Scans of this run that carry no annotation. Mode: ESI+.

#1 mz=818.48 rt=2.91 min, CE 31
          Mass norm. int. [%]
=============================
        278.21              5
        315.25              5
        377.18             10
        450.32              6
        459.83              5
        460.55              5
        478.17             11
        479.23              5
        532.26              6
        542.13              7
        549.30              5
        559.19             21
        560.20             11
        569.20              8
        576.77              6
        577.43             11
        630.38             13
        631.38              7
        644.17              7
        645.01             63
        648.40              9
        664.42              6
        681.57             18
        687.42              9
        736.61             11
        755.30             42
        756.03             22
        763.57             21
        764.25             14
        768.38            100
        787.60             10
        793.67             71
        802.75             12
        804.63              7
        805.41             11
        808.37              8

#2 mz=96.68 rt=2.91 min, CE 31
          Mass norm. int. [%]
=============================
         55.20             37
         62.99              7
         68.30             35
         69.15            100
         79.17             46
         96.99             11

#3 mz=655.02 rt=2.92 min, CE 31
          Mass norm. int. [%]
=============================
        201.15              3
        277.86              2
        315.16              2
        377.24              4
        450.15              4
        478.23              8
        479.42              2
        483.78             14
        484.47              2
        511.33              6
        512.06              2
        515.78              2
        552.77              4
        559.07             12
        560.11              4
        562.74              2
        563.47              2
        567.12              7
        577.21             11
        578.33              2
        591.10              2
        595.52             15
        605.75              2
        606.41              3
        611.05              4
        614.55              3
        615.21              8
        623.53              4
        627.49              7
        628.17              4
        630.24              5
        631.23              3
        634.52              3
        638.60              2
        644.62            100
        645.35             27

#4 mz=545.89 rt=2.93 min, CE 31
          Mass norm. int. [%]
=============================
        173.16              8
        201.07             10
        250.17              5
        278.13              8
        289.09              6
        324.79              5
        377.35              6
        427.38              7
        430.12              7
        442.37             15
        446.59              8
        447.34              7
        453.78              5
        460.32              4
        476.57             18
        477.42              4
        478.16             10
        483.91            100
        488.53              4
        495.28              7
        498.79             18
        499.42              8
        502.37             25
        503.83              7
        509.70              4
        511.53             49
        512.59              5
        515.91             71
        518.35             10
        522.01             33
        523.26             10
        525.44             22
        532.52             46
        533.54              5
        535.70             12
        536.32             48

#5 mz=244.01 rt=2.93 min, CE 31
          Mass norm. int. [%]
=============================
        198.01            100
        199.02              3
        226.90             10

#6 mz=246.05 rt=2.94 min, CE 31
          Mass norm. int. [%]
=============================
        199.09              9
        200.03            100
        201.09              7
        228.96             10

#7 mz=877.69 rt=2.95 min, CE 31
          Mass norm. int. [%]
=============================
        518.10             47
        567.75             13
        599.97             15
        649.45             23
        650.11             17
        665.68             56
        666.48             13
        684.18             23
        693.41             88
        694.50             12
        699.06             26
        699.92             12
        715.24             11
        717.01             58
        720.20             15
        726.41             87
        727.33             21
        758.55             18
        783.25             13
        785.35             12
        791.82            100
        792.96             17
        801.69             17
        813.58             15
        815.27             13
        824.82             64
        825.71             11
        831.09             56
        832.66             73
        833.50             18
        840.82             43
        841.50             16
        852.66             43
        855.01             15
        863.23             53
        864.30             12

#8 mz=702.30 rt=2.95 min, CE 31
          Mass norm. int. [%]
=============================
        268.10              4
        396.17              4
        414.19              6
        495.38              3
        513.32              8
        517.95             11
        556.60              3
        567.83              4
        593.06              3
        600.07             13
        605.38              5
        631.53              6
        641.38              4
        644.36              7
        649.39              5
        650.00              3
        650.72              4
        656.95              3
        660.39              5
        661.72              5
        664.70             33
        665.40            100
        666.22             64
        669.00              4
        673.03              4
        678.41              5
        679.12              5
        681.65              4
        682.51             17
        683.89             13
        684.64             12
        687.24             14
        689.66              3
        690.81              6
        691.83              4
        693.26             15

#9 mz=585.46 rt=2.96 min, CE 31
          Mass norm. int. [%]
=============================
        187.14              8
        345.83             27
        346.51              8
        424.27              6
        433.28             15
        434.09             15
        444.25             64
        457.48             15
        466.31             16
        476.18              7
        494.07             21
        500.27             15
        515.88              8
        517.79            100
        518.45             71
        519.08             14
        520.24             25
        521.03              6
        522.96             10
        528.46             16
        533.59             18
        535.94              9
        536.94             43
        538.00             49
        538.84             16
        539.90             13
        540.78             28
        543.07             18
        544.94             41
        545.90              7
        551.23             12
        552.51              7
        553.50              7
        554.13             10
        567.21             18
        568.94              9

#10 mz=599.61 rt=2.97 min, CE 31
          Mass norm. int. [%]
=============================
        181.18              3
        217.14              8
        245.00             30
        246.14              3
        319.20              3
        341.20              5
        359.16              4
        416.18              9
        417.45              3
        450.58              3
        487.29              4
        493.08              9
        500.23              4
        519.18              3
        528.19              9
        529.49              4
        533.92              9
        535.37              2
        538.44             40
        539.43              2
        545.13              5
        546.16              9
        550.07              5
        561.59              2
        562.90             19
        564.22              3
        565.20              3
        566.37              7
        568.55            100
        569.30             43
        570.55              3
        571.46              2
        573.37              4
        584.18              3
        586.22             59
        590.51             67

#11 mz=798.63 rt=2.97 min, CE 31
          Mass norm. int. [%]
=============================
        416.32             15
        518.31             16
        527.24             14
        528.31             11
        545.31             12
        546.21             18
        550.10             26
        563.12             24
        605.41             14
        606.57             22
        656.20              9
        673.25             23
        674.29             25
        675.27             21
        679.42             14
        691.30             25
        711.12             21
        711.84             12
        717.02             31
        717.67             60
        739.12             23
        740.09              9
        747.22             25
        752.83             34
        753.88             25
        754.52             31
        755.28             21
        760.38             44
        761.19             13
        763.87             13
        772.93             12
        774.84             13
        781.17             19
        783.61             17
        786.65             65
        787.48            100

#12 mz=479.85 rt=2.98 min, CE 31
          Mass norm. int. [%]
=============================
        245.10              7
        259.66              4
        268.16              7
        282.05              6
        323.81              2
        329.01              5
        332.24              6
        337.57             21
        338.26              6
        346.26             69
        350.23              3
        359.18              2
        416.19              9
        426.85            100
        449.12              5
        454.42             10
        458.74             12
        469.19              8

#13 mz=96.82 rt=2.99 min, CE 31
          Mass norm. int. [%]
=============================
         55.28             35
         56.19              3
         68.17             11
         69.07            100
         79.20             98
         97.19             21

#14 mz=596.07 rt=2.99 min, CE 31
          Mass norm. int. [%]
=============================
        181.17              2
        217.15              6
        245.06             22
        319.06              2
        359.06              3
        398.15              2
        416.24              6
        488.61              8
        526.22              3
        527.79              3
        530.41              7
        534.95             29
        542.77              3
        543.82              2
        545.16              3
        546.13              6
        547.31              2
        552.48              3
        557.73              7
        558.62              5
        561.04              2
        562.37              3
        563.10             11
        564.00            100
        564.98              7
        565.99              2
        567.07              3
        568.79              3
        569.74              3
        576.21              3
        578.42              3
        582.72             43
        586.93             51

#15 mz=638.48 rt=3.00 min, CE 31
          Mass norm. int. [%]
=============================
        245.16              5
        286.31              9
        415.26             12
        430.17              7
        488.39             10
        512.18              9
        529.23             13
        541.27              5
        542.87              6
        557.90             14
        562.86              3
        563.99            100
        565.07              8
        567.02              4
        569.17             10
        586.24              6
        587.04             14
        591.15             15
        591.77             18
        594.83              6
        595.54             10
        596.19             17
        597.35              4
        599.23              6
        600.13              6
        600.93             47
        601.91              8
        604.04             11
        605.06              5
        606.64             35
        609.25              8
        613.45              9
        616.53              5
        625.34              4
        628.96              9
        629.58             10

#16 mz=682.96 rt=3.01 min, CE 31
          Mass norm. int. [%]
=============================
        235.17             49
        236.23              9
        263.13             36
        264.15             12
        334.11              9
        449.13             11
        493.24             17
        550.03             11
        562.68             12
        568.21             11
        568.82            100
        569.98              6
        570.87              4
        578.21             10
        579.13              5
        599.72              8
        605.49             41
        606.29             10
        607.24              9
        611.09             11
        612.18             17
        612.95             10
        617.15             38
        642.09             15
        644.25              7
        646.89              6
        648.80              8
        654.17              6
        660.33             17
        666.85              7
        667.80              6
        669.26              7
        670.31              4
        671.61              8
        673.19             13
        674.02             10

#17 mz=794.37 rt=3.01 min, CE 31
          Mass norm. int. [%]
=============================
        416.20              9
        518.22             11
        527.12              9
        543.06             20
        545.22             16
        546.25             14
        563.22             17
        655.31              9
        656.21             11
        673.30             20
        674.34             27
        675.37             10
        691.33             14
        692.28             11
        706.55             20
        707.24             17
        712.68             58
        713.40             21
        732.20             16
        742.52             13
        748.13             15
        748.85             23
        749.94             46
        750.66             15
        752.24             10
        753.45             10
        755.61             27
        756.41             10
        759.42             10
        767.43             10
        768.16             12
        776.25             16
        777.09             10
        778.92             16
        782.39            100
        783.35             20

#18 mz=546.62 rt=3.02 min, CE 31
          Mass norm. int. [%]
=============================
        190.39              6
        235.15             51
        263.05             64
        264.18              8
        334.21              6
        375.18             11
        403.04              6
        426.09             40
        426.88            100
        431.35              6
        434.78             24
        440.28             38
        440.97              8
        447.12              6
        448.63             27
        449.28             30
        454.48             22
        457.22              9
        458.46              8
        459.15             10
        493.42             14
        495.58             64
        496.41             13
        504.13             52
        504.86              8
        505.69             14
        509.74             17
        510.52              7
        512.62             25
        513.44             18
        515.39              6
        525.68              6
        529.63             10
        530.41              6
        533.73              8
        536.00             27

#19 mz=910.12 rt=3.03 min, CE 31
          Mass norm. int. [%]
=============================
        449.36              5
        550.36              5
        605.38              4
        606.56              7
        692.09              6
        716.43              4
        717.66              4
        739.20             12
        755.16              4
        760.36              5
        799.08             16
        816.61             29
        817.36              9
        821.54              5
        822.35             34
        823.03             23
        830.10              6
        843.25             16
        844.09              4
        849.79              5
        852.28            100
        853.15             27
        855.30              4
        858.12              8
        864.13             20
        864.91              5
        873.51              7
        874.42              4
        878.38              4
        879.20              6
        880.31              5
        889.07              4
        894.45              6
        897.42              7
        898.18             37
        898.98             13

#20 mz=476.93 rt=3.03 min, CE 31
          Mass norm. int. [%]
=============================
        217.20              3
        225.26              2
        245.16              8
        259.70              8
        268.18              8
        268.83              3
        282.04              4
        290.77              4
        314.87              2
        323.71              2
        328.50              4
        329.15              2
        332.15              4
        333.06              3
        337.54             21
        338.27              7
        346.26             68
        347.29              3
        350.30              4
        416.16             11
        417.27              3
        418.73              3
        423.27            100
        424.29              8
        426.93              2
        430.97              4
        449.35              6
        450.76              9
        451.48              5
        452.81              3
        454.03              2
        455.16              8
        459.34              3
        466.33              7

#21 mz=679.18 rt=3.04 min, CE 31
          Mass norm. int. [%]
=============================
        235.18             60
        236.25              9
        263.11             43
        334.22              5
        430.30             10
        449.17             16
        488.39             14
        543.04             18
        558.01             12
        560.18              8
        562.49              7
        563.96            100
        564.81              6
        578.21             22
        579.30              7
        595.72              6
        600.36             21
        601.19             60
        604.76              5
        606.52             27
        609.18             41
        611.45              8
        613.66             60
        614.39             10
        628.76              7
        638.28             24
        639.19              9
        644.87             12
        653.92              5
        655.54             26
        656.24              7
        660.80              6
        663.42              7
        667.00              5
        668.05             16
        668.84             29

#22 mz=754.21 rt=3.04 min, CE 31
          Mass norm. int. [%]
=============================
        278.23              7
        315.24              7
        377.25             15
        450.21             12
        459.95             13
        461.10             10
        478.23             22
        542.29              9
        553.10             10
        558.32              7
        559.30             99
        560.22             28
        576.79              8
        577.40             17
        578.32              8
        596.32             26
        602.21             25
        630.29             17
        631.38              9
        648.42             12
        649.63              8
        650.86             14
        651.77              8
        663.70              7
        669.99             53
        695.41              9
        699.84             32
        702.53              8
        704.25            100
        705.11             16
        707.90             44
        708.64             15
        739.09             18
        739.91             11
        741.04             13
        745.20             14

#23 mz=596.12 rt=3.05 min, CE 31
          Mass norm. int. [%]
=============================
        181.15              2
        217.12              7
        245.10             17
        359.29              3
        398.16              2
        416.15              7
        482.28              2
        488.50              6
        500.30              3
        527.31              4
        528.21              3
        534.85             21
        535.67              3
        542.91              2
        545.21              5
        546.18              4
        557.46              4
        558.15              9
        562.94             19
        564.04            100
        565.23              5
        567.11              3
        568.03              2
        568.95              6
        569.77              5
        576.33              5
        581.90              2
        582.75             38
        586.56             27
        587.24             20

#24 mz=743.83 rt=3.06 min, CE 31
          Mass norm. int. [%]
=============================
        312.19              7
        319.27             11
        416.24             16
        467.51             13
        500.22              8
        518.26             12
        527.60              7
        528.28              8
        535.30             10
        545.27              8
        546.21             23
        563.17             26
        592.64             11
        605.21             10
        624.38              8
        656.64             60
        657.54             14
        662.28             84
        662.96             29
        673.25             19
        674.29             42
        675.18             11
        691.25             30
        692.34             17
        699.22             28
        699.94             19
        705.21             22
        706.05             12
        708.56             28
        709.42             18
        717.11             15
        726.03             14
        727.00             10
        728.19             11
        728.86              8
        732.30            100

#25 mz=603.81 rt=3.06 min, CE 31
          Mass norm. int. [%]
=============================
        173.22              3
        201.03              4
        315.14              2
        377.25              3
        419.69              5
        447.40              3
        451.50              3
        478.19             10
        483.66              2
        488.45              2
        502.85              4
        503.89              3
        518.45              2
        531.31             10
        532.34             11
        536.61              2
        550.65              3
        558.85              9
        559.50            100
        560.90              3
        563.50              8
        577.15             18
        578.20              5
        583.15              4
        583.82              3
        588.07             21
        589.25              2
        589.87             11
        590.48             14
        592.38             19
        593.25              8
        596.04             14

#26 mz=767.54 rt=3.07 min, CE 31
          Mass norm. int. [%]
=============================
        377.17              7
        512.17             18
        520.89             41
        521.87              7
        547.71              7
        556.42             16
        559.54              9
        561.45             14
        562.61             12
        570.33             25
        571.02             18
        597.08             10
        606.11             22
        627.65              8
        644.60             36
        645.31             22
        656.42             15
        663.54             29
        664.34             11
        669.91             15
        674.24             39
        681.59             30
        687.42             35
        694.77              9
        698.87             10
        719.72             13
        727.84             18
        728.65             19
        736.39             36
        737.22             13
        739.90              8
        745.51              7
        752.35              7
        755.31            100
        756.05             46
        756.74             45

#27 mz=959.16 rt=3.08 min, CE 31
          Mass norm. int. [%]
=============================
        605.44             33
        644.83             48
        663.77             30
        664.54             31
        681.91             35
        721.71             20
        755.55             30
        763.51             21
        788.99             18
        793.33             28
        806.06             19
        813.76             19
        824.87             18
        830.75             41
        853.41             35
        874.78             36
        875.66             23
        877.49             26
        878.50             37
        879.64             24
        887.29             32
        888.74             50
        889.55             25
        893.05             41
        898.30             40
        899.18             32
        915.52             25
        919.97            100
        920.63             60
        924.91             28
        932.01             40
        941.51             27
        942.58             48
        943.66             55
        944.87             25
        945.91             53

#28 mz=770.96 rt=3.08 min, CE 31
          Mass norm. int. [%]
=============================
        452.35              4
        453.11              2
        513.27              2
        600.19              3
        608.38             11
        609.42              3
        649.64              7
        655.22              2
        664.17              3
        664.84              3
        678.13              2
        683.99              4
        684.67              2
        687.18              3
        693.36             38
        694.17              7
        695.06              4
        699.01              4
        716.96             25
        717.82              7
        720.15              6
        721.00              5
        724.43             12
        726.48            100
        727.86              3
        746.04              5
        758.92              3

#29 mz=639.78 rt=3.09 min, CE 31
          Mass norm. int. [%]
=============================
        439.28             13
        483.99             37
        507.10             17
        511.61             44
        512.69             13
        520.84             51
        521.44             33
        522.26             16
        539.64             26
        552.73             18
        556.17             20
        556.96             26
        559.39             40
        560.11             10
        561.64             59
        562.56             13
        566.83             36
        567.66             22
        570.24            100
        570.99             72
        572.21             11
        586.17             10
        591.98             42
        595.55             65
        597.25             16
        603.23             10
        604.48             10
        605.74             29
        606.39             30
        607.13             10
        613.16              9
        614.70             53
        615.53             25
        622.89             22
        623.66              9
        627.63             41

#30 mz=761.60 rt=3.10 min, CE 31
          Mass norm. int. [%]
=============================
        277.97              7
        315.22              8
        377.22             10
        450.24              9
        460.19              7
        478.25             21
        493.37              6
        542.05              8
        549.59              7
        559.16             30
        560.26             12
        562.48              5
        568.77             64
        577.20             22
        578.19              8
        605.56             15
        606.89              7
        611.36             15
        613.33              6
        630.35              8
        631.28              6
        648.09             12
        660.42             10
        673.47              5
        679.40             42
        680.29              6
        691.75              6
        706.45             18
        707.35              9
        711.29            100
        711.96             20
        712.84              6
        717.48             52
        718.54              5
        746.20             14
        748.53             23

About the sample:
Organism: Rattus norvegicus
MS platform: Thermo Q Exactive Orbitrap
Study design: Study of cerebral metabolite pools in rat brain after acute cocaine injection and after withdrawal following repeated cocaine, compared with controls.
Material: brain tissue
Method: positive mode, reversed phase C18-PFP
This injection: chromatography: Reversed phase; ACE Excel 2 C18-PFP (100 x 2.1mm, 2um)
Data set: Cocaine administration and withdrawal
Repository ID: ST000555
